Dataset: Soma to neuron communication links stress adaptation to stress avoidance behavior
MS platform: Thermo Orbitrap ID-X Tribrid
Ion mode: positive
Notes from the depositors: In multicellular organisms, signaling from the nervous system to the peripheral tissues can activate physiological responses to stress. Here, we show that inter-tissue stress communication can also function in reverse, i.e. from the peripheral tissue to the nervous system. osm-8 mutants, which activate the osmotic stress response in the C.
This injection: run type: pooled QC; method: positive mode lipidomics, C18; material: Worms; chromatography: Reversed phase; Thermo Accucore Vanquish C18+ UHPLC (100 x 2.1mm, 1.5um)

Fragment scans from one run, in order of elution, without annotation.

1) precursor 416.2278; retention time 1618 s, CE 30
'88.1119','100'
'252.5832','42'

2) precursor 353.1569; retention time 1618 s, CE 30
'66.5023','100'
'90.3219','100'
'298.1439','95'
'57.7748','90'

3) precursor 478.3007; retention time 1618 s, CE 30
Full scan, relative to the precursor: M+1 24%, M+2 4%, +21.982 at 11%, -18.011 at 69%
'97.0644','100'
'59.0603','83'
'88.1120','75'
'99.0441','73'
'250.9718','59'
'115.8414','54'

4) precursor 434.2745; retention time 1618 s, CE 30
'88.1116','100'
'74.0964','67'
'117.1021','63'
'59.0603','62'
'122.9503','55'
'53.0050','54'

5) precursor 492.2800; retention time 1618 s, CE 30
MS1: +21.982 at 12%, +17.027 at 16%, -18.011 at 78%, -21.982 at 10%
'257.6352','100'
'370.6180','87'
'229.5979','86'
'192.5576','84'
'111.9467','80'

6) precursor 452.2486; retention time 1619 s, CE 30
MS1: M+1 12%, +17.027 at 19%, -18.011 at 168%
'242.6002','100'
'257.8179','92'
'219.9528','91'
'373.8152','90'

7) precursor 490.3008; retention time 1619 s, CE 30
'88.1120','100'
'59.0603','51'
'57.0298','39'
'97.0655','38'
'123.0800','34'
'64.8843','34'
'402.7102','32'

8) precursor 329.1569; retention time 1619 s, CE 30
'199.9272','100'
'241.7542','95'
'74.0807','93'
'255.1213','90'
'216.0733','88'

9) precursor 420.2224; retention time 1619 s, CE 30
'74.0960','100'
'64.0383','86'
'59.5293','83'
'63.5757','83'
'113.4902','78'
'52.2902','75'
'103.3125','74'

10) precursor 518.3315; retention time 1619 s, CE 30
'59.0603','100'
'276.0028','88'
'88.1118','80'
'62.9079','71'

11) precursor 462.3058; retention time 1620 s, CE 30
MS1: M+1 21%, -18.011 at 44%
'88.1124','100'
'97.0649','65'
'59.0602','60'
'108.4940','51'
'100.6356','43'

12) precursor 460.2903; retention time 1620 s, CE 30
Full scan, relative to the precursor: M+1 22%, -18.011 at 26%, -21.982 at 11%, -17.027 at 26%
'88.1120','100'
'119.0850','68'
'97.0646','61'
'213.1164','47'
'234.0514','45'
'53.0709','43'

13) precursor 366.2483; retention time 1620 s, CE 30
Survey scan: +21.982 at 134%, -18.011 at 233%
'60.0372','100'
'97.0649','93'
'60.9022','74'
'117.1087','73'
'154.1440','72'
'140.1271','69'

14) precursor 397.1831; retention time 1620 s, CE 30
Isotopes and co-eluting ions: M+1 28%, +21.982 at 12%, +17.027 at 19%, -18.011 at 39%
'104.0126','100'
'247.7386','94'
'352.1589','91'
'184.2802','87'

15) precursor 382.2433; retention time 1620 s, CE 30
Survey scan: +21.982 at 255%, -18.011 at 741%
'132.5183','100'
'148.1521','92'
'53.7934','90'
'81.5833','88'
'61.2219','85'

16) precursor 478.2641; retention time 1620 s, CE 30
'182.8279','100'
'258.7361','94'
'113.0592','90'
'59.0602','89'
'77.8896','88'
'79.0217','87'

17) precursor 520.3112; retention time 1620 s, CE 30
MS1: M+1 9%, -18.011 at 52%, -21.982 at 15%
'88.1117','100'
'102.1272','74'
'59.0602','73'
'97.0653','71'
'99.0441','69'
'123.0799','67'
'485.5209','57'
'438.0432','55'

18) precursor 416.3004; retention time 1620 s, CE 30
'88.1121','100'
'59.0605','60'
'223.7706','55'
'304.0327','42'
'131.9837','40'

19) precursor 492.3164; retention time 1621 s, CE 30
'59.0604','100'
'88.1118','98'
'74.0971','63'
'431.8630','62'

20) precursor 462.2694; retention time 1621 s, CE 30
'99.0443','100'
'88.1118','93'
'59.0603','70'
'97.0647','59'
'102.1277','58'
'252.1788','56'
'203.0284','54'
'283.3087','49'
'101.8510','48'
'274.8500','47'

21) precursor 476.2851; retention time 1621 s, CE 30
'193.6723','100'
'74.0967','99'
'175.0508','97'
'111.0809','92'
'118.3327','89'
'117.4764','81'
'77.4393','78'

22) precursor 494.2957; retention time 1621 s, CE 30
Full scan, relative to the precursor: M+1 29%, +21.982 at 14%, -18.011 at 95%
'99.0442','100'
'66.7711','72'
'67.6099','71'
'124.3768','69'
'440.9306','68'
'164.1415','67'
'106.5305','63'

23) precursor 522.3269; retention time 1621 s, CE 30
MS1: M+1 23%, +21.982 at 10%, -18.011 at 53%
'88.1121','100'
'97.0648','85'
'59.0602','69'
'393.0146','58'

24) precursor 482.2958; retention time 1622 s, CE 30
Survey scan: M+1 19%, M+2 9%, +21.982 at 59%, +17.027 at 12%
'97.0649','100'
'70.8910','100'
'201.7246','95'
'82.3108','89'

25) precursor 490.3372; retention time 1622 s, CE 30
'88.1119','100'
'99.0439','52'
'396.7038','50'
'62.4943','42'
'67.3729','38'

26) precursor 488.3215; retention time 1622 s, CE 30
'88.1120','100'
'59.0603','62'
'97.0649','59'
'60.9290','39'

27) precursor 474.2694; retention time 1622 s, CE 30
'88.1119','100'
'59.0604','95'
'196.1284','65'
'73.0951','60'
'102.1283','59'
'126.0677','53'
'144.0659','52'
'394.7093','52'
'396.3454','48'
'321.6877','46'

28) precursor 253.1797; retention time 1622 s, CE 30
'195.0064','100'
'96.2098','99'
'53.1011','79'

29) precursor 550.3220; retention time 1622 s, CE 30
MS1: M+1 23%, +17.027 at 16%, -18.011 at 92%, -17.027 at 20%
'103.0703','100'
'269.9953','98'
'287.7715','95'
'171.7879','88'
'230.8265','84'
'99.0438','83'

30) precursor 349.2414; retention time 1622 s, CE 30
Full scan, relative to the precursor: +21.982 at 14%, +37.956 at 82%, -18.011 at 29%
'55.6519','100'
'57.9495','98'
'127.9338','92'
'182.7404','91'
'68.6480','89'
'94.1772','87'
'59.5866','82'

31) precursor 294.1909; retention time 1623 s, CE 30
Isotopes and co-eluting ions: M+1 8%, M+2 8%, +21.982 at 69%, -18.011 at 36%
'285.1004','100'
'177.2040','86'
'53.8695','82'
'276.9341','79'
'54.4244','76'
'143.1991','75'
'161.6976','72'

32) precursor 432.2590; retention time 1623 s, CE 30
'88.1119','100'
'59.0604','49'
'102.1280','42'
'269.7038','34'
'113.0020','27'

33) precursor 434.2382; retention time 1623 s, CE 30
'88.1119','100'
'99.0441','64'
'74.0965','51'
'100.9329','43'
'379.6957','43'

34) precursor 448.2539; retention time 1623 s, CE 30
'88.1118','100'
'99.0438','29'
'59.0603','26'
'97.0651','19'

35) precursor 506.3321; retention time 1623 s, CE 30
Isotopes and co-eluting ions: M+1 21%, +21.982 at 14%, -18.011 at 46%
'88.1119','100'
'99.0444','97'
'59.0602','74'
'97.0645','56'
'77.8911','41'

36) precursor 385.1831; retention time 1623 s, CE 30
'109.0646','100'
'123.0412','80'
'97.0649','77'
'64.9313','63'
'59.0606','62'
'181.9978','58'

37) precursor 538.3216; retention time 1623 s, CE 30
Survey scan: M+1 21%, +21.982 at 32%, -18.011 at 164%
'118.0023','100'
'463.8735','83'
'437.1898','82'
'286.8747','79'

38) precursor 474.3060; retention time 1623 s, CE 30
'88.1120','100'
'60.6652','52'
'52.5401','49'
'234.3015','47'
'84.6247','45'
'196.6711','43'
'99.0439','42'
'231.0634','42'

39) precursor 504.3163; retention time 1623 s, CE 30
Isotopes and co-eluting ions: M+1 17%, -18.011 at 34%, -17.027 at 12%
'88.1120','100'
'59.0604','51'
'266.1743','49'
'383.2994','45'
'157.8113','43'
'85.9319','43'
'323.8463','42'
'173.8969','38'

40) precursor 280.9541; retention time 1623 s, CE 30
'104.9921','100'
'134.9239','23'
'239.8892','21'
'267.0386','20'

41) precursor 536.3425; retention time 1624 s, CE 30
'59.0603','100'
'97.0650','84'
'199.7748','68'
'121.9810','63'

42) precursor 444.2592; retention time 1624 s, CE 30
'88.1122','100'
'237.8624','69'
'337.2102','68'
'183.1284','64'
'101.8949','62'
'332.2959','58'

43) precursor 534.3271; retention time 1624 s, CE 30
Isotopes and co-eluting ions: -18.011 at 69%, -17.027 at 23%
'59.0602','100'
'416.3818','96'
'120.0889','95'
'512.4982','92'

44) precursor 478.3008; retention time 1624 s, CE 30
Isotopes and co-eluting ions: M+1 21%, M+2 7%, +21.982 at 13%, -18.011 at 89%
'99.0439','100'
'169.0855','99'
'101.0584','85'
'53.9255','85'
'88.1119','84'
'59.0006','62'

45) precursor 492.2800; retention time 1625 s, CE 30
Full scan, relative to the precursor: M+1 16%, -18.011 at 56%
'59.0604','100'
'123.0809','59'
'63.5454','51'
'91.3745','50'
'67.6881','50'
'185.6652','43'
'79.0517','43'

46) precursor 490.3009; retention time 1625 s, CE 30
'88.1121','100'
'59.0605','38'
'285.8523','33'
'382.0049','32'

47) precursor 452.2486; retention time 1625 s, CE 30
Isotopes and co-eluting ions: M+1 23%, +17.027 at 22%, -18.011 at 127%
'343.3578','100'
'306.1058','100'
'97.0648','95'
'189.9989','93'
'184.8469','88'

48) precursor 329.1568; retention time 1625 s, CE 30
'88.1116','100'
'329.1560','95'

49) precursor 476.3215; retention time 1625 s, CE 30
'88.1120','100'
'102.1273','79'
'78.0489','55'
'77.9719','55'
'104.0144','53'

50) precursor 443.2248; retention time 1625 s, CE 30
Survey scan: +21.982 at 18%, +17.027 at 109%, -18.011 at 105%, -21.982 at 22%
'100.5271','100'
'186.7975','97'
'220.9010','96'
'73.1773','94'
'71.4547','86'

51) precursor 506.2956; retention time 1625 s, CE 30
'88.1119','100'
'59.0602','61'
'175.4264','40'
'395.8834','38'
'94.7382','36'

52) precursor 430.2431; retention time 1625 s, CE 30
'88.1120','100'
'236.8727','40'
'129.8764','40'
'236.2974','39'

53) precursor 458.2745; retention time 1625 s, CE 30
'88.1118','100'
'283.9194','50'
'111.5827','44'
'71.8080','43'
'82.9312','40'
'59.4872','37'

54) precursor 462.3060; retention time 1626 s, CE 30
'88.1119','100'
'102.1281','90'
'99.0443','60'
'59.0603','54'
'399.3835','43'

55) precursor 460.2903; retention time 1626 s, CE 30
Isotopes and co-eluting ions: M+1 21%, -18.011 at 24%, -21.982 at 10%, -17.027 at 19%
'88.1120','100'
'135.0813','69'
'102.1276','61'
'113.0988','56'
'455.2083','55'
'389.2505','53'
'67.0331','53'
'63.9264','52'
'387.7549','52'
'123.1244','52'

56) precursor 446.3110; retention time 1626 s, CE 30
'88.1119','100'
'236.0246','39'
'53.0473','39'
'383.3750','36'
'209.1165','34'
'111.0815','31'

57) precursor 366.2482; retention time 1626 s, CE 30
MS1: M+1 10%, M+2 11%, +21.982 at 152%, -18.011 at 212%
'118.7908','100'
'340.0261','99'
'146.5468','98'
'87.5681','96'
'100.0273','90'
'282.2925','87'
'153.5921','82'

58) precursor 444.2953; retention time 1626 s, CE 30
'88.1120','100'
'211.4936','69'
'282.1168','63'
'69.9259','54'

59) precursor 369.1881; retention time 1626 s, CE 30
'209.0781','100'
'148.1740','81'
'348.3041','76'
'55.0404','73'
'186.0435','71'

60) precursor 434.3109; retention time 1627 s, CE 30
'88.1118','100'
'59.0604','47'
'97.0647','45'
'74.0963','44'
'101.0595','40'
'334.1303','35'
'111.0727','30'
'123.0804','29'
'65.8825','27'
'348.3731','27'
'214.8585','26'

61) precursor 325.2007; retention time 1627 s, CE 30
'123.0804','100'
'66.6320','83'
'160.9207','79'
'194.1197','71'
'93.4084','63'

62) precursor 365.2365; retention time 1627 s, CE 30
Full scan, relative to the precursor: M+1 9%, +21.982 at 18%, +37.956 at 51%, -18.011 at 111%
'59.0604','100'
'104.9922','100'
'123.0797','87'
'97.9234','85'
'101.0022','80'

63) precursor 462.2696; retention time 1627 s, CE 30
'88.1119','100'
'102.1278','56'
'101.0603','52'
'351.8820','43'
'101.8620','41'

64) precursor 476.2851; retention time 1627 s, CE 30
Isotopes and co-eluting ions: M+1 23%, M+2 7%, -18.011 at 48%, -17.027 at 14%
'88.1122','100'
'59.0604','66'
'244.5303','44'

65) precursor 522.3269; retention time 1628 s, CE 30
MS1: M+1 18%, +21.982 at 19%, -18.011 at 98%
'124.4680','100'
'92.6267','83'
'101.5809','81'
'384.5938','69'

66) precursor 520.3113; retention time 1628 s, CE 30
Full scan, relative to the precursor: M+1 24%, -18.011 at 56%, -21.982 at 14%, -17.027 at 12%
'88.1117','100'
'59.0602','100'
'123.0799','96'
'91.0991','85'
'215.2534','80'
'421.2626','77'

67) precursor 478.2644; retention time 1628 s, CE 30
'97.0646','100'
'88.1118','99'
'77.8869','74'
'232.2186','58'

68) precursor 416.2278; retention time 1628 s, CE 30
'88.1121','100'
'165.9754','40'
'74.0967','39'
'137.1376','37'
'140.9654','36'
'112.1113','32'

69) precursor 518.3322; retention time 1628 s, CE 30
'169.0866','100'
'88.1121','94'
'127.9034','74'
'75.6823','56'
'55.4242','54'
'190.4789','54'

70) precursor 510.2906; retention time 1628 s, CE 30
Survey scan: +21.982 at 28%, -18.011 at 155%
'55.3302','100'
'146.5182','90'
'110.4723','82'
'79.3844','82'
'114.6267','79'

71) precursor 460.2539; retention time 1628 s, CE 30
'88.1123','100'
'102.1278','86'
'59.0603','68'
'331.2746','60'
'101.0606','59'
'80.0898','59'
'258.7311','56'
'433.9243','56'
'119.0853','53'

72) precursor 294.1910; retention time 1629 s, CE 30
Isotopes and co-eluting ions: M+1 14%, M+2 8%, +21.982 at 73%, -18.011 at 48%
'50.5675','100'
'89.3844','98'
'112.9753','96'
'112.0632','95'
'62.8171','95'
'103.9497','92'
'54.8010','85'

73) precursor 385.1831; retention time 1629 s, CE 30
'123.0417','100'
'109.0647','88'
'291.1342','70'
'95.1277','67'
'293.2173','67'
'363.3008','63'

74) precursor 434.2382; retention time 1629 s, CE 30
'88.1122','100'
'59.0605','88'
'74.0964','73'
'97.0647','60'
'113.0599','53'
'99.0445','46'
'169.0856','43'
'77.8829','41'
'374.2654','41'
'89.0561','36'

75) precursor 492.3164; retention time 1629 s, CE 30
'88.1117','100'
'59.0604','77'
'157.0097','60'
'136.8800','58'
'74.0962','55'
'121.1011','51'

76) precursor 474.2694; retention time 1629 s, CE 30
'88.1121','100'
'59.0605','57'
'282.9329','49'
'85.0491','44'

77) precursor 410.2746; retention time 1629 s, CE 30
'275.1200','100'
'381.9626','99'
'201.9973','91'
'274.1132','89'

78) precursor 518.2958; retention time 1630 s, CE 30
'88.1118','100'
'59.0602','90'
'112.8635','85'
'141.9045','80'
'126.8632','78'

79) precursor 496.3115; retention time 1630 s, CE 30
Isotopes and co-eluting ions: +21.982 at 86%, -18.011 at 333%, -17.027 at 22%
'69.4731','100'
'56.4128','95'
'404.1466','93'
'105.0214','89'
'101.3525','86'

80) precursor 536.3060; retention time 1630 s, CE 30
'59.0603','100'
'115.0751','56'
'97.0644','51'
'143.0453','48'
'65.9624','48'
'310.8472','47'
'426.3659','46'

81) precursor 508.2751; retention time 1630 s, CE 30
'88.1119','100'
'306.7285','75'
'59.0607','74'
'63.8887','72'
'63.8846','60'

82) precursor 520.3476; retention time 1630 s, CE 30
'88.1122','100'
'59.0604','68'
'72.9727','51'
'127.8871','50'
'270.2296','49'
'163.9763','49'
'102.1279','49'
'177.9805','44'

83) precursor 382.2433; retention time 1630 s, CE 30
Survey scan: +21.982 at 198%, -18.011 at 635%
'318.3011','100'
'140.7421','88'
'58.1607','82'

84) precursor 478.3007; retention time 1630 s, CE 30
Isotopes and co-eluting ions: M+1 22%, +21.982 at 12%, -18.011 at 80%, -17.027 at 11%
'99.0437','100'
'97.0643','81'
'122.0114','72'
'194.1572','69'
'64.0706','64'
'67.0858','60'
'332.6758','59'

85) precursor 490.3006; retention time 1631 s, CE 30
'88.1120','100'
'59.0604','60'
'83.9105','41'
'170.1331','39'
'62.9749','38'

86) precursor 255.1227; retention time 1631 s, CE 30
'111.0437','100'
'83.3414','90'
'51.0593','79'
'63.1076','79'
'155.9914','71'

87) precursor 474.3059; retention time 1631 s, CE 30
'88.1119','100'
'59.0601','44'
'190.9948','44'
'130.0431','42'
'64.9749','40'

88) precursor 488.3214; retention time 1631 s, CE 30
'88.1121','100'
'59.0604','65'
'436.4543','58'
'280.9753','54'
'172.8006','48'

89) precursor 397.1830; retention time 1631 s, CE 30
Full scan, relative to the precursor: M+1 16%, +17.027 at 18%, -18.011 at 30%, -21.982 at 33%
'209.0788','100'
'89.9672','99'
'156.8605','81'
'142.9733','76'

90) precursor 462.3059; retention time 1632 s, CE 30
'88.1121','100'
'102.1273','75'
'97.0646','74'
'99.0437','56'
'226.0573','37'

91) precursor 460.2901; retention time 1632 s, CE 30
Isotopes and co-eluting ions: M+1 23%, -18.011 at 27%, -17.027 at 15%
'88.1121','100'
'102.1276','64'
'119.0857','61'
'56.0015','53'
'296.2645','53'
'97.0646','52'
'96.1166','47'
'97.0154','42'
